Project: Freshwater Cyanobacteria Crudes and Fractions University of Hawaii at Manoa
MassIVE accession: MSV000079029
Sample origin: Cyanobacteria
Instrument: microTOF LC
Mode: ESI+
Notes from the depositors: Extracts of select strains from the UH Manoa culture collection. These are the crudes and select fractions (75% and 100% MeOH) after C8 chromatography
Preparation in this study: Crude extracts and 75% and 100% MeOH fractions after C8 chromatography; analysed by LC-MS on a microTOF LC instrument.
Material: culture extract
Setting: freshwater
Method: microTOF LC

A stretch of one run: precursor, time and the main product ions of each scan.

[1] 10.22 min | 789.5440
789.5483 100
787.6055 23
786.5955 17
786.2267 8
785.6536 25
784.5195 8
764.1893 16
750.9266 10
729.5167 15
685.4319 13
677.4426 11
617.4009 21
591.8768 10
583.3623 8
583.1006 8
535.5459 8
530.2776 7
505.2790 8
467.3098 9
282.2277 8
279.0890 14
273.1349 8

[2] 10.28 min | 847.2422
847.2404 100
845.6183 30
845.2206 9
845.0705 11
844.8293 9
844.6288 18
843.9635 9
843.6096 21
843.2245 9
841.1054 14
827.5540 9
793.1492 8
764.5082 14
748.2388 11
736.4976 9
617.9012 11
582.6696 10
567.2488 9
548.3826 10
396.3779 9
395.9084 9
243.1182 9

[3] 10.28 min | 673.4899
671.5637 99
670.6058 47
670.4377 100
669.9464 30
669.7211 33
669.4258 49
657.5789 41
656.5984 27
655.1945 46
647.7587 46
635.5029 29
631.4769 34
629.0911 38
547.6663 29
531.3203 35
530.3363 27
417.2534 39
402.2503 44
384.2251 31
351.1440 29
321.1607 31
245.0902 27

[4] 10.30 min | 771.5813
769.6385 100
768.7448 47
768.5917 22
768.1965 34
768.0455 26
767.7186 29
758.3165 32
746.1652 22
725.0552 27
698.4575 40
672.5056 29
663.3917 26
659.9841 21
641.9311 48
631.0753 26
577.4955 22
548.8604 23
513.3516 24
487.3237 37
448.2703 25
405.8638 22
352.1721 20

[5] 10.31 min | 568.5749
568.5764 100
566.5729 57
565.5462 17
554.5652 7
546.3542 10
519.3977 6
519.2524 7
499.2859 6
477.4237 6
459.2147 8
449.3642 6
441.2928 9
432.9894 10
386.3898 11
349.8909 5
340.2166 6
301.1696 8
287.1539 9
271.1473 8
259.0971 9
257.1001 8
222.9115 7

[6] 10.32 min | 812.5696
812.5782 24
810.5764 32
809.5634 52
809.1994 26
808.5663 17
800.5451 13
760.8112 13
756.5706 13
692.4728 12
670.9196 14
668.1320 14
641.4305 13
637.9318 13
605.8855 12
534.3958 16
513.5305 13
466.2769 13
409.7516 16
365.2107 13
246.1393 14
200.9612 13
150.1269 100

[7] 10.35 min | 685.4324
685.4302 100
683.9272 1
683.5553 11
682.7838 1
682.4265 1
682.1769 2
681.7755 2
669.1869 1
644.4370 1
619.5239 2
619.2330 1
598.4905 1
573.9775 1
549.3982 1
426.2508 1
417.2309 1
395.3505 1
393.1102 1
365.1497 1
349.1400 1
339.1944 1
262.1537 2

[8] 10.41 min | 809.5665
809.5718 100
807.8442 19
807.5362 15
807.3037 10
805.5688 15
791.5164 13
783.8589 16
764.4979 12
737.4494 10
721.5920 9
694.7896 10
679.1344 13
599.3912 10
556.8343 10
535.3541 13
524.5242 10
503.3394 9
440.6502 10
435.2739 13
380.2493 10
151.1240 16
150.1267 72

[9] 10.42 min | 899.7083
899.7118 100
897.7021 46
896.2487 16
896.0515 11
895.7964 10
895.7592 8
894.7543 8
890.1267 10
888.5679 10
857.1260 10
833.5793 12
796.8699 8
770.6720 8
653.7878 8
645.4083 8
600.2498 8
505.3293 8
336.2539 8
304.9650 10
271.1158 9
251.1148 8
217.1025 11

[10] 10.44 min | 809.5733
809.5764 100
807.8562 6
807.5329 24
806.7219 9
806.5499 14
805.9389 7
798.6884 7
761.4971 7
706.9574 6
704.5222 7
703.5107 7
633.3674 7
629.4909 6
626.3759 6
502.1816 7
490.3241 8
383.1920 10
360.2087 7
326.7368 7
287.9430 7
268.2370 7
150.1263 23

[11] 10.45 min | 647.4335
647.4284 100
645.8942 22
645.4874 51
644.6191 29
644.4847 28
643.9276 20
643.7574 26
643.5177 28
630.5851 18
629.4909 22
627.6050 23
609.4841 18
601.4530 23
586.6927 17
539.3143 19
527.8436 17
524.3344 17
443.2769 32
375.3180 18
337.1312 19
334.1880 21
216.1864 20

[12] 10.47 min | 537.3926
537.3942 100
535.5016 3
535.3347 4
534.4020 6
533.3058 3
522.5114 2
516.3802 2
509.4504 3
499.3143 2
498.4173 2
495.3480 2
473.3790 3
471.3700 2
370.1980 2
369.2257 3
341.8294 3
339.1240 3
318.7888 3
301.0479 4
300.3184 2
282.2705 2
239.2374 2

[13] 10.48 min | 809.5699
809.5759 95
807.8825 26
807.6185 22
807.3503 32
807.0786 23
806.6386 24
806.5037 20
805.7538 25
805.5450 25
805.4916 20
802.0428 20
791.6957 21
765.4911 22
764.1909 20
744.8424 23
715.1166 21
699.6036 25
669.4343 24
623.3642 22
533.8359 22
301.1143 20
150.1281 100

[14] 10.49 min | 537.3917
537.3893 100
535.5056 1
535.4223 1
534.4946 1
519.3686 1
518.8748 1
518.5264 1
518.4102 1
495.2203 1
472.2978 1
427.2516 1
391.2418 1
351.1201 1
337.1312 1
294.2840 1
282.2919 1
267.2669 1
237.1025 1

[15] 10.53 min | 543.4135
543.4103 100
541.5167 18
541.3740 22
540.5486 53
540.3147 33
539.4031 22
527.4774 17
527.3604 14
501.3819 17
499.4504 25
499.2858 14
485.3539 11
457.3587 19
411.3015 18
403.3250 10
391.1535 33
386.3647 19
377.3832 23
361.2257 14
337.1362 23
278.8643 18
247.1304 22

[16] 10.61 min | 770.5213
768.6412 52
767.6193 100
763.0083 49
761.4971 52
758.1760 43
756.6847 45
753.1642 36
705.0602 38
685.4361 64
552.3906 51
513.3859 34
486.3375 34
473.2541 45
472.2382 35
469.3101 34
457.7678 44
457.3996 32
407.2906 35
389.2143 32
375.2438 32
363.0939 32
298.9941 35

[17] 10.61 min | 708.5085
706.6070 23
705.9407 20
705.5606 18
691.4666 20
665.4684 21
664.4544 69
663.4452 85
661.5571 16
654.4440 18
608.4023 28
607.3822 100
551.3275 31
517.4092 19
496.2627 60
495.2592 85
451.3078 16
440.2129 27
439.2023 49
383.1387 30
358.3479 16
345.2440 17
150.1304 16

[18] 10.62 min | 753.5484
753.5432 100
751.6046 8
750.8428 7
750.6288 5
749.9774 6
749.5741 5
730.4894 4
713.3788 6
712.3575 5
711.3721 11
710.3875 13
709.3735 16
694.3493 5
685.5669 4
633.6561 5
603.9100 4
596.8810 5
522.0306 5
470.4431 4
457.1951 5
337.1312 4
333.0818 5

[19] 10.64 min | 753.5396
753.5439 100
751.6382 18
751.4594 6
750.6296 9
750.0978 9
749.8264 6
749.3028 5
744.9989 9
736.9820 6
718.6667 5
713.5150 7
710.3780 10
709.3820 17
706.4828 8
696.9420 10
678.5530 6
671.5906 7
470.4984 5
339.1826 5
329.1611 6
265.9553 8
218.0650 7

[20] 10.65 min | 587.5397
587.5388 100
585.5840 6
585.4426 4
584.6088 16
584.4014 4
583.5778 5
571.4413 5
569.5266 3
543.4608 3
531.4672 4
496.2564 7
483.4458 3
363.2883 5
346.2515 3
329.1842 5
313.2135 5
304.9650 5
301.2028 4
276.1033 3
268.9996 4
192.2290 6
188.9901 5

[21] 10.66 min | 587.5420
587.5400 100
585.5979 20
584.8665 4
584.6094 10
584.4008 4
583.4546 4
572.5122 4
551.5518 4
545.4606 4
543.4376 5
539.9214 4
524.6409 3
522.1762 4
501.1678 4
491.4823 5
415.2800 4
344.0605 5
310.2983 4
304.9640 4
246.2192 5
230.0683 4
222.9020 6

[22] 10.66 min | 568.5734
568.5790 100
566.5727 24
565.5591 5
564.6233 4
552.5554 4
548.2034 5
541.2850 5
394.1346 8
391.8220 6
365.0157 7
353.0219 6
311.3133 7
310.3175 8
309.1315 5
299.3007 8
287.1971 6
285.2450 4
282.2616 6
276.9726 7
260.1448 5
258.9124 9
202.0199 6

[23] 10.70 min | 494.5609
494.5627 100
493.0522 9
492.3698 7
491.3709 12
491.2743 20
475.4200 8
475.3227 8
474.3781 7
473.3235 5
460.8417 7
455.3160 9
446.3018 6
442.3915 11
431.2845 8
424.1869 5
413.2559 7
397.4192 12
303.1531 8
279.1624 7
270.3155 12
235.1727 6
162.1243 9

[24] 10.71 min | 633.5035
633.5074 100
631.5585 29
631.4215 32
630.5646 37
629.9548 14
629.5485 20
629.4572 11
613.6932 10
604.8816 19
594.4695 9
585.5070 9
578.4916 12
565.4567 8
553.3798 13
543.4079 9
541.4036 9
525.4005 11
464.9150 10
349.2711 12
341.2521 35
222.9020 15
217.1059 11

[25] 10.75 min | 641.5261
641.5319 100
639.5892 15
639.3996 17
639.0159 5
638.6553 7
625.5146 5
623.6188 8
622.6082 9
621.6017 9
604.4484 5
590.6521 6
582.5772 8
539.3882 5
536.1213 5
479.9760 5
468.3714 5
413.3466 5
397.2540 5
383.3009 5
357.3349 5
343.9896 5
285.1266 5

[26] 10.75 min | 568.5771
568.5799 100
566.5678 39
566.3756 6
565.5671 20
564.5839 7
548.5020 6
524.9768 6
507.3231 6
446.4904 6
424.4232 5
407.1876 6
395.3631 6
327.3362 7
323.0942 6
317.1973 6
311.3083 6
310.3173 13
310.1860 6
299.3029 6
281.2860 6
267.1731 7
150.1148 6

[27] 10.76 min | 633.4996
633.5003 100
631.5269 69
630.7390 19
629.9548 15
629.5455 13
611.4056 14
589.3360 11
586.4302 10
563.4576 10
527.3965 10
524.2759 15
495.4189 18
413.2559 11
395.1350 10
361.2742 9
347.1774 10
321.1835 11
297.1012 11
293.2351 11
252.1563 13
244.9405 11
240.9066 9

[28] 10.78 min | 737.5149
737.5228 100
735.5735 11
735.1142 10
734.4326 8
734.2848 10
733.6385 11
721.6776 10
719.7608 9
715.4916 8
642.3995 7
628.4037 8
626.4078 9
588.3769 9
544.2850 8
458.3408 7
454.2964 7
450.6894 10
447.2668 8
425.1459 10
391.2922 8
387.0291 8
326.3566 7

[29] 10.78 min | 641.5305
641.5308 100
639.4176 8
638.6284 11
637.4374 6
626.2323 5
623.5392 4
622.6420 6
619.5819 6
599.4379 5
571.4297 5
553.2899 6
531.2027 5
496.3984 5
474.2393 5
434.5028 4
413.1782 6
405.1192 7
394.7549 6
382.2657 5
357.9498 4
330.1333 5
293.1259 5

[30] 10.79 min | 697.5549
697.5494 100
695.9995 61
695.7850 21
695.5726 26
694.6472 45
694.4839 23
693.4124 26
634.0092 22
625.5306 19
588.5407 38
587.5462 32
544.1363 18
525.6927 29
519.2814 20
507.4380 22
481.3456 19
454.8401 19
445.9787 23
271.1368 19
240.9165 21
236.9847 28
235.1238 19
